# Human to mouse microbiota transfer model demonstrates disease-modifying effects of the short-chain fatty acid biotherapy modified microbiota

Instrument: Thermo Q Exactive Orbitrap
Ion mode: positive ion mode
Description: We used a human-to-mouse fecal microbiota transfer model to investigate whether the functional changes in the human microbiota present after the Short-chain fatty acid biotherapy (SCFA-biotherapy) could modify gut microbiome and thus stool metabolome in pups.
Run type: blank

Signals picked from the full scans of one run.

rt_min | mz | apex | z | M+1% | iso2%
19.44 | 340.179 | 2.0e5 | - | - | -
19.44 | 123.067 | 9.8e4 | - | - | -
19.46 | 300.707 | 1.7e5 | - | - | -
19.46 | 288.883 | 1.1e5 | - | - | -
19.47 | 294.207 | 1.2e5 | - | - | -
19.47 | 302.900 | 9.2e4 | - | - | -
19.50 | 340.294 | 1.5e5 | - | - | -
19.50 | 470.782 | 8.7e4 | - | - | -
19.52 | 334.866 | 9.8e4 | - | - | -
19.52 | 274.911 | 9.7e4 | - | - | -
19.57 | 234.918 | 2.5e5 | - | - | -
19.57 | 340.718 | 1.2e5 | - | - | -
19.57 | 173.081 | 1.1e5 | - | - | -
19.57 | 227.152 | 8.9e4 | - | - | -
19.57 | 341.862 | 8.5e4 | - | - | -
19.58 | 362.242 | 1.1e5 | - | - | -
19.61 | 168.947 | 3.1e5 | - | - | -
19.63 | 340.303 | 3.2e5 | - | - | -
19.63 | 340.204 | 1.7e5 | - | - | -
19.68 | 111.039 | 9.3e4 | - | - | -
19.68 | 129.066 | 8.3e4 | - | - | -
19.69 | 462.350 | 1.4e5 | - | - | -
19.69 | 613.416 | 8.2e4 | - | - | -
19.71 | 296.919 | 1.0e5 | - | - | -
19.73 | 89.071 | 4.1e5 | - | - | -
19.73 | 158.118 | 8.4e4 | - | - | -
19.74 | 218.896 | 2.1e5 | - | - | -
19.74 | 340.828 | 1.0e5 | - | - | -
19.74 | 212.069 | 1.0e5 | - | - | -
19.76 | 340.226 | 2.5e5 | - | - | -
19.76 | 166.051 | 2.1e5 | - | - | -
19.76 | 453.410 | 1.5e5 | - | - | -
19.76 | 413.792 | 1.4e5 | - | - | -
19.77 | 253.082 | 1.5e5 | - | - | -
19.77 | 235.118 | 1.4e5 | - | - | -
19.77 | 227.199 | 1.1e5 | - | - | -
19.77 | 359.736 | 1.1e5 | - | - | -
19.77 | 313.176 | 8.6e4 | - | - | -
19.81 | 240.144 | 1.1e5 | - | - | -
19.81 | 338.836 | 1.0e5 | - | - | -
19.82 | 180.045 | 2.3e5 | - | - | -
19.82 | 340.326 | 1.8e5 | - | - | -
19.82 | 453.278 | 1.4e5 | - | - | -
19.82 | 407.232 | 9.1e4 | - | - | -
19.84 | 340.191 | 2.0e5 | 2 | 38 | -
19.84 | 252.049 | 1.0e5 | - | - | -
19.84 | 212.136 | 9.2e4 | - | - | -
19.85 | 348.258 | 1.1e5 | - | - | -
19.87 | 462.851 | 9.9e4 | - | - | -
19.88 | 246.629 | 1.1e5 | - | - | -
19.90 | 340.316 | 1.8e5 | - | - | -
19.90 | 111.044 | 1.0e5 | - | - | -
19.90 | 228.123 | 9.5e4 | - | - | -
19.92 | 355.223 | 1.5e5 | - | - | -
19.92 | 340.718 | 1.4e5 | - | - | -
19.93 | 212.176 | 8.5e4 | - | - | -
19.95 | 343.187 | 8.7e4 | - | - | -
19.98 | 470.782 | 9.0e4 | - | - | -
19.98 | 352.876 | 8.6e4 | - | - | -
20.00 | 130.050 | 2.3e5 | - | - | -
20.00 | 372.250 | 1.4e5 | - | - | -
20.00 | 212.123 | 1.1e5 | - | - | -
20.04 | 212.129 | 1.9e5 | - | - | -
20.04 | 340.179 | 1.1e5 | - | - | -
20.06 | 121.040 | 9.0e4 | - | - | -
20.09 | 308.886 | 1.9e5 | - | - | -
20.11 | 250.189 | 9.5e4 | - | - | -
20.11 | 166.046 | 9.1e4 | - | - | -
20.12 | 476.797 | 1.1e5 | - | - | -
20.16 | 100.039 | 1.2e5 | - | - | -
20.16 | 164.092 | 1.1e5 | - | - | -
20.16 | 307.715 | 8.3e4 | - | - | -
20.17 | 203.956 | 2.0e5 | - | - | -
20.17 | 226.937 | 1.8e5 | - | - | -
20.19 | 292.909 | 1.3e5 | - | - | -
20.19 | 95.061 | 8.5e4 | - | - | -
20.22 | 100.112 | 2.1e5 | - | - | -
20.22 | 152.128 | 8.7e4 | - | - | -
20.24 | 340.329 | 2.0e5 | - | - | -
20.24 | 212.056 | 1.1e5 | - | - | -
20.25 | 470.781 | 8.4e4 | - | - | -
20.27 | 413.288 | 2.3e5 | - | - | -
20.32 | 113.071 | 8.4e4 | - | - | -
20.33 | 186.075 | 9.5e4 | - | - | -
20.35 | 151.626 | 3.2e5 | - | - | -
20.35 | 136.950 | 2.6e5 | - | - | -
20.36 | 115.123 | 1.9e5 | - | - | -
20.40 | 340.226 | 2.3e5 | - | - | -
20.40 | 181.109 | 1.5e5 | - | - | -
20.40 | 212.068 | 1.4e5 | - | - | -
20.40 | 132.066 | 1.1e5 | - | - | -
20.41 | 227.153 | 9.8e4 | - | - | -
20.43 | 340.191 | 2.1e5 | - | - | -
20.43 | 340.339 | 2.0e5 | - | - | -
20.43 | 212.112 | 1.9e5 | - | - | -
20.43 | 212.135 | 1.6e5 | - | - | -
20.43 | 256.177 | 8.3e4 | - | - | -
20.46 | 374.858 | 1.7e5 | - | - | -
20.48 | 212.062 | 1.7e5 | - | - | -
20.49 | 326.884 | 1.3e5 | - | - | -
